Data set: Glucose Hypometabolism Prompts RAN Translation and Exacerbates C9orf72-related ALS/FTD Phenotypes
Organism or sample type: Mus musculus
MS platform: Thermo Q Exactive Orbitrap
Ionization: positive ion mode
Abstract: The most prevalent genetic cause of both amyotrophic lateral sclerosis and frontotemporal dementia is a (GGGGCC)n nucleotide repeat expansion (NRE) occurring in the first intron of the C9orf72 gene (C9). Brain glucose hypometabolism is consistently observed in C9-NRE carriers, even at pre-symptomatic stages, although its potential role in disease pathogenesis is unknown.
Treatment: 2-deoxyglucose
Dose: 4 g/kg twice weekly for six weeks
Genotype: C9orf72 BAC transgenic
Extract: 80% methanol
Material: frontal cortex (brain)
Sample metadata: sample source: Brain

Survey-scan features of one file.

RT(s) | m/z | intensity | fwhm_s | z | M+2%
799 | 366.095 | 4.6e4 | 13 | - | -
801 | 422.034 | 2.5e5 | 16 | 1 | -
801 | 283.018 | 9.8e4 | 18 | - | -
801 | 191.065 | 6.8e4 | 10 | - | -
801 | 241.154 | 6.0e4 | 358 | - | -
801 | 127.038 | 4.2e4 | 16 | - | -
801 | 189.169 | 4.2e4 | 19 | - | -
802 | 278.062 | 3.5e5 | 19 | 1 | -
802 | 146.103 | 2.1e5 | 38 | - | -
802 | 180.086 | 1.2e5 | 65 | - | -
802 | 589.042 | 9.4e4 | 16 | - | -
802 | 334.123 | 8.0e4 | 10 | - | -
802 | 538.081 | 6.5e4 | 14 | - | -
802 | 359.083 | 5.1e4 | 11 | - | -
802 | 212.105 | 4.2e4 | 18 | - | -
802 | 621.442 | 3.0e4 | 11 | - | -
806 | 261.036 | 4.2e5 | 22 | 1 | -
806 | 133.105 | 5.8e4 | 364 | - | -
807 | 302.062 | 3.1e4 | 20 | - | -
808 | 828.253 | 3.4e4 | 18 | - | -
810 | 160.060 | 8.6e4 | 13 | - | -
810 | 120.101 | 7.9e4 | 226 | - | -
810 | 709.933 | 5.6e4 | 24 | - | -
810 | 248.086 | 3.5e4 | 9 | - | -
811 | 289.101 | 6.0e4 | 12 | - | -
811 | 174.112 | 4.0e4 | 294 | - | -
812 | 744.079 | 6.5e4 | 14 | 1 | -
813 | 74.096 | 4.4e5 | 382 | - | -
813 | 391.282 | 3.2e5 | 5 | 1 | -
813 | 488.189 | 2.0e5 | 12 | 1 | -
813 | 536.163 | 2.0e5 | 5 | 1 | -
813 | 610.181 | 1.4e5 | 5 | 1 | -
813 | 213.159 | 1.4e5 | 5 | - | -
813 | 136.021 | 1.2e5 | 5 | - | -
813 | 199.180 | 1.2e5 | 115 | - | -
813 | 278.099 | 1.2e5 | 14 | - | -
813 | 140.001 | 1.1e5 | 5 | - | -
813 | 228.231 | 1.1e5 | 6 | - | -
813 | 186.185 | 7.1e4 | 362 | - | -
813 | 684.200 | 6.8e4 | 8 | - | -
813 | 219.173 | 4.6e4 | 12 | - | -
813 | 149.023 | 4.4e4 | 10 | - | -
813 | 253.179 | 4.3e4 | 318 | - | -
813 | 201.123 | 4.1e4 | 5 | - | -
813 | 212.085 | 3.7e4 | 85 | - | -
813 | 190.049 | 3.5e4 | 14 | - | -
813 | 758.218 | 3.2e4 | 65 | 1 | -
815 | 260.076 | 1.1e5 | 13 | - | -
815 | 321.065 | 4.7e4 | 10 | - | -
815 | 214.070 | 4.6e4 | 15 | - | -
815 | 315.057 | 3.8e4 | 10 | - | -
815 | 828.086 | 3.5e4 | 47 | - | -
819 | 710.076 | 5.7e4 | 33 | - | -
819 | 235.912 | 4.0e4 | 66 | - | -
819 | 709.789 | 3.8e4 | 58 | - | -
820 | 508.001 | 8.4e4 | 29 | - | -
820 | 233.914 | 3.8e4 | 153 | - | -
820 | 320.107 | 3.2e4 | 14 | - | -
824 | 155.053 | 1.5e5 | 7 | - | -
824 | 205.104 | 1.3e5 | 20 | - | -
825 | 263.086 | 3.5e5 | 11 | 1 | -
825 | 375.113 | 9.5e4 | 13 | - | -
826 | 191.138 | 4.4e5 | 17 | 1 | -
826 | 163.125 | 3.2e4 | 28 | - | -
828 | 120.055 | 4.5e4 | 350 | - | -
830 | 635.139 | 8.1e4 | 15 | 1 | -
830 | 306.092 | 4.3e4 | 15 | - | -
832 | 307.082 | 1.4e5 | 12 | 2 | -
832 | 230.124 | 3.2e4 | 41 | - | -
833 | 249.071 | 1.5e5 | 13 | - | -
833 | 746.095 | 6.2e4 | 16 | 1 | -
833 | 212.105 | 3.2e4 | 17 | - | -
833 | 621.317 | 3.0e4 | 11 | - | -
837 | 183.974 | 6.0e4 | 121 | - | -
837 | 710.219 | 3.2e4 | 24 | - | -
841 | 189.134 | 3.6e5 | 20 | 1 | -
842 | 163.139 | 3.1e4 | 36 | - | -
845 | 115.086 | 1.5e5 | 43 | - | -
848 | 238.037 | 4.0e5 | 12 | 1 | -
849 | 203.150 | 6.8e4 | 21 | - | -
850 | 590.087 | 7.4e4 | 14 | - | -
850 | 145.108 | 5.7e4 | 31 | - | -
852 | 126.066 | 5.2e4 | 365 | - | -
852 | 117.065 | 4.4e4 | 365 | - | -
852 | 121.076 | 4.3e4 | 101 | - | -
852 | 654.058 | 3.7e4 | 16 | - | -
853 | 324.091 | 6.4e4 | 13 | - | -
854 | 336.138 | 1.2e5 | 12 | - | -
854 | 259.091 | 3.5e4 | 10 | - | -
854 | 452.149 | 3.3e4 | 13 | - | -
855 | 538.165 | 2.2e5 | 13 | - | -
855 | 408.159 | 2.1e5 | 13 | 1 | -
855 | 363.149 | 8.1e4 | 15 | - | -
855 | 475.201 | 6.3e4 | 13 | - | -
855 | 158.044 | 4.0e4 | 14 | - | -
855 | 350.154 | 3.2e4 | 12 | - | -
855 | 378.185 | 3.0e4 | 14 | - | -
857 | 322.123 | 6.0e4 | 12 | - | -
857 | 161.120 | 4.1e4 | 17 | - | -
857 | 451.165 | 4.0e4 | 13 | - | -
858 | 343.052 | 3.5e5 | 13 | 1 | 8
858 | 287.086 | 1.0e5 | 12 | - | -
858 | 349.060 | 9.2e4 | 13 | - | -
858 | 447.037 | 3.9e4 | 13 | - | -
858 | 612.179 | 3.1e4 | 17 | - | -
859 | 539.169 | 5.6e4 | 14 | - | -
859 | 243.025 | 4.0e4 | 13 | - | -
861 | 372.214 | 3.9e4 | 18 | - | -
861 | 199.107 | 3.0e4 | 322 | - | -
862 | 376.999 | 9.3e4 | 13 | - | -
863 | 372.044 | 2.2e5 | 12 | 1 | -
863 | 245.076 | 8.3e4 | 13 | - | -
863 | 72.081 | 7.9e4 | 55 | - | -
863 | 183.109 | 5.1e4 | 14 | - | -
863 | 828.087 | 3.3e4 | 15 | - | -
864 | 263.086 | 3.9e5 | 13 | 1 | -
864 | 218.149 | 4.3e4 | 14 | - | -
864 | 285.068 | 3.8e4 | 10 | - | -
866 | 162.125 | 8.6e4 | 16 | - | -
866 | 184.096 | 4.3e4 | 276 | - | -
866 | 172.096 | 4.0e4 | 328 | - | -
866 | 136.086 | 3.4e4 | 276 | - | -
867 | 714.557 | 4.2e4 | 21 | - | -
867 | 828.420 | 3.2e4 | 14 | - | -
871 | 249.071 | 2.5e5 | 13 | 1 | -
871 | 291.081 | 9.1e4 | 12 | - | -
871 | 313.063 | 5.8e4 | 12 | - | -
871 | 779.516 | 4.0e4 | 26 | - | -
871 | 189.109 | 3.2e4 | 24 | - | -
871 | 173.077 | 3.1e4 | 45 | - | -
872 | 714.891 | 6.6e4 | 12 | - | -
872 | 271.052 | 4.4e4 | 12 | - | -
874 | 308.019 | 5.1e4 | 13 | - | -
874 | 779.699 | 4.0e4 | 24 | - | -
875 | 714.641 | 6.4e4 | 21 | - | -
876 | 466.012 | 1.1e5 | 18 | - | -
878 | 714.473 | 4.4e4 | 7 | - | -
878 | 779.608 | 3.5e4 | 26 | - | -
878 | 212.086 | 3.3e4 | 12 | - | -
879 | 606.082 | 1.7e5 | 14 | 1 | -
879 | 142.938 | 9.7e4 | 13 | - | -
879 | 164.920 | 4.5e4 | 16 | - | -
879 | 134.071 | 4.3e4 | 320 | - | -
880 | 278.086 | 6.8e4 | 11 | - | -
880 | 152.056 | 3.8e4 | 22 | - | -
880 | 779.334 | 3.6e4 | 17 | - | -
880 | 262.887 | 3.3e4 | 9 | - | -
881 | 338.029 | 1.7e5 | 13 | - | -
881 | 183.964 | 8.7e4 | 13 | - | -
881 | 310.095 | 5.3e4 | 25 | - | -
885 | 163.139 | 3.5e4 | 30 | - | -
887 | 714.808 | 6.6e4 | 9 | - | -
888 | 193.143 | 7.7e4 | 358 | - | -
888 | 295.058 | 3.3e4 | 11 | - | -
888 | 248.075 | 3.0e4 | 11 | - | -
889 | 257.098 | 3.6e4 | 50 | - | -
892 | 174.123 | 3.1e4 | 19 | - | -
895 | 325.159 | 3.4e4 | 16 | - | -
895 | 158.103 | 3.3e4 | 34 | - | -
896 | 212.148 | 6.3e4 | 81 | - | -
896 | 714.725 | 4.5e4 | 13 | - | -
896 | 247.151 | 4.1e4 | 19 | - | -
896 | 779.790 | 3.0e4 | 20 | - | -
897 | 232.164 | 7.7e4 | 20 | - | -
897 | 157.080 | 4.4e4 | 38 | - | -
899 | 365.048 | 3.1e4 | 12 | - | -
900 | 163.125 | 3.5e4 | 90 | - | -
900 | 140.081 | 3.0e4 | 326 | - | -
901 | 147.107 | 6.8e4 | 5 | - | -
901 | 234.133 | 3.3e4 | 323 | - | -
903 | 191.076 | 1.0e5 | 16 | - | -
903 | 169.094 | 8.0e4 | 18 | - | -
903 | 527.032 | 4.6e4 | 17 | - | -
904 | 84.081 | 1.0e5 | 35 | - | -
905 | 74.071 | 1.4e5 | 51 | - | -
905 | 129.102 | 1.3e5 | 24 | - | -
907 | 358.199 | 1.9e5 | 13 | 1 | -
907 | 126.102 | 4.4e4 | 276 | - | -
907 | 163.127 | 3.6e4 | 53 | - | -
907 | 709.790 | 3.1e4 | 12 | - | -
908 | 195.122 | 2.2e5 | 80 | - | -
908 | 152.099 | 3.2e4 | 85 | - | -
913 | 406.144 | 7.9e4 | 14 | - | -
914 | 234.076 | 4.3e5 | 39 | - | -
914 | 230.989 | 3.8e4 | 10 | - | -
914 | 210.060 | 3.1e4 | 17 | - | -
916 | 306.074 | 8.7e4 | 14 | - | -
916 | 252.971 | 3.3e4 | 22 | - | -
917 | 236.997 | 2.3e5 | 23 | 1 | -
917 | 316.050 | 6.9e4 | 22 | - | -
917 | 258.979 | 3.2e4 | 31 | - | -
921 | 175.107 | 3.1e4 | 10 | - | -
923 | 117.077 | 5.2e4 | 28 | - | -
926 | 175.109 | 1.5e5 | 18 | - | -
929 | 424.100 | 1.4e5 | 13 | 1 | -
930 | 714.640 | 3.5e4 | 14 | - | -
931 | 709.789 | 3.1e4 | 28 | - | -
932 | 165.136 | 3.3e4 | 294 | - | -
934 | 486.061 | 8.6e4 | 14 | - | -
934 | 167.081 | 7.1e4 | 365 | - | -
